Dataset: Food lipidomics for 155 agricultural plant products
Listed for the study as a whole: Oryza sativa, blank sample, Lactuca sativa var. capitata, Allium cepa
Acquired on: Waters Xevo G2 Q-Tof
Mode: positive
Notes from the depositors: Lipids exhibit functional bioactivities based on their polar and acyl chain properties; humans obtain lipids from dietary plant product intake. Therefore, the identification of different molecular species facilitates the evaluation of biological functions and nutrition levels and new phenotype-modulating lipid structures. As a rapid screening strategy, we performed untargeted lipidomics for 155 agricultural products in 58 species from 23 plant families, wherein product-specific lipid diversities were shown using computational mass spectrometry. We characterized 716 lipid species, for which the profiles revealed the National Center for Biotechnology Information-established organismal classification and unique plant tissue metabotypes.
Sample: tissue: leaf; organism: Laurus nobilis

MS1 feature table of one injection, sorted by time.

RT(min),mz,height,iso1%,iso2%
4.23,748.5903,1.8e3,-,-
4.23,952.5841,1.7e3,-,-
4.27,706.5338,2.0e3,39,-
4.27,710.4732,9.7e2,-,-
4.30,768.5687,1.7e3,-,-
4.30,695.6067,5.4e2,-,-
4.30,741.5177,4.3e2,-,-
4.34,149.9331,1.6e3,-,-
4.34,147.9316,1.1e3,-,-
4.34,825.6200,9.6e2,-,-
4.34,710.4584,9.1e2,36,-
4.34,672.4609,7.5e2,-,-
4.34,697.4715,7.4e2,-,-
4.34,686.4778,5.7e2,-,-
4.37,438.4315,2.1e3,-,-
4.37,605.5110,2.0e3,-,-
4.37,233.1492,5.9e2,-,-
4.37,552.4276,4.0e2,-,-
4.41,454.4602,2.3e3,-,-
4.41,975.6815,2.2e3,-,-
4.41,730.5325,1.7e3,-,-
4.41,924.5183,1.6e3,-,-
4.41,576.5047,1.2e3,-,-
4.41,170.1276,7.4e2,-,-
4.41,848.7022,5.0e2,-,-
4.43,735.5648,2.2e3,-,-
4.43,765.6119,1.5e3,-,-
4.43,745.6651,9.1e2,-,-
4.43,551.4250,5.2e2,-,-
4.47,1579.9809,2.1e3,111,-
4.47,619.5210,2.0e3,-,-
4.47,569.4314,1.8e3,-,-
4.47,830.6278,1.6e3,32,-
4.47,801.6397,1.5e3,-,-
4.47,1577.9879,1.5e3,-,-
4.50,905.5851,1.7e3,-,-
4.50,569.4405,1.5e3,-,-
4.50,923.4956,1.2e3,-,-
4.50,908.6946,8.4e2,-,-
4.50,233.1536,3.8e2,-,-
4.52,950.6733,2.3e3,-,-
4.52,921.5080,1.2e3,-,-
4.52,748.6077,1.1e3,-,-
4.52,856.6616,1.0e3,-,-
4.52,905.4991,9.3e2,-,-
4.52,570.4269,8.5e2,-,-
4.52,887.5424,5.8e2,-,-
4.52,611.5548,5.4e2,-,-
4.52,746.6683,4.9e2,-,-
4.54,763.6734,1.0e3,-,-
4.54,620.5348,8.6e2,-,-
4.54,965.5964,7.1e2,-,-
4.54,233.1599,6.1e2,-,-
4.54,720.5307,5.5e2,-,-
4.54,169.1311,4.7e2,-,-
4.54,201.1631,4.5e2,-,-
4.56,337.2701,1.5e3,-,-
4.56,639.5327,1.2e3,-,-
4.56,621.5265,1.2e3,-,-
4.56,842.6734,1.0e3,-,-
4.56,818.6502,6.4e2,-,-
4.59,803.5613,1.7e3,-,-
4.59,748.5984,1.6e3,-,-
4.59,188.9590,1.3e3,-,-
4.59,825.6183,1.0e3,50,-
4.59,675.5641,8.0e2,-,-
4.59,595.5076,7.2e2,-,-
4.59,697.4607,5.4e2,-,-
4.59,427.3679,5.4e2,-,-
4.59,431.3769,5.2e2,-,-
4.61,988.6893,2.0e3,-,-
4.61,744.5493,1.9e3,-,-
4.61,803.6324,1.5e3,-,-
4.61,782.5859,1.5e3,-,-
4.61,840.6573,1.4e3,-,-
4.61,484.4494,1.3e3,-,-
4.61,573.4915,8.8e2,-,-
4.61,990.6947,4.4e2,-,-
4.63,606.5096,1.9e3,-,-
4.63,541.4705,5.8e2,-,-
4.63,838.6104,5.2e2,-,-
4.63,598.4844,5.2e2,-,-
4.64,446.3646,1.7e3,-,-
4.64,451.4455,1.1e3,-,-
4.64,765.6794,5.8e2,-,-
4.64,170.1348,4.3e2,-,-
4.66,889.5190,2.0e3,-,-
4.66,891.5385,1.6e3,-,-
4.66,841.6780,1.3e3,-,-
4.66,890.5062,1.0e3,-,-
4.66,1007.6353,9.5e2,-,-
4.66,692.5115,6.0e2,-,-
4.66,203.1792,5.9e2,-,-
4.66,147.1169,5.8e2,-,-
4.68,825.6753,2.2e3,-,-
4.68,812.6186,1.2e3,-,-
4.68,812.6800,8.8e2,52,-
4.68,149.0240,8.2e2,-,-
4.68,427.3763,5.7e2,-,-
4.68,177.1630,5.5e2,-,-
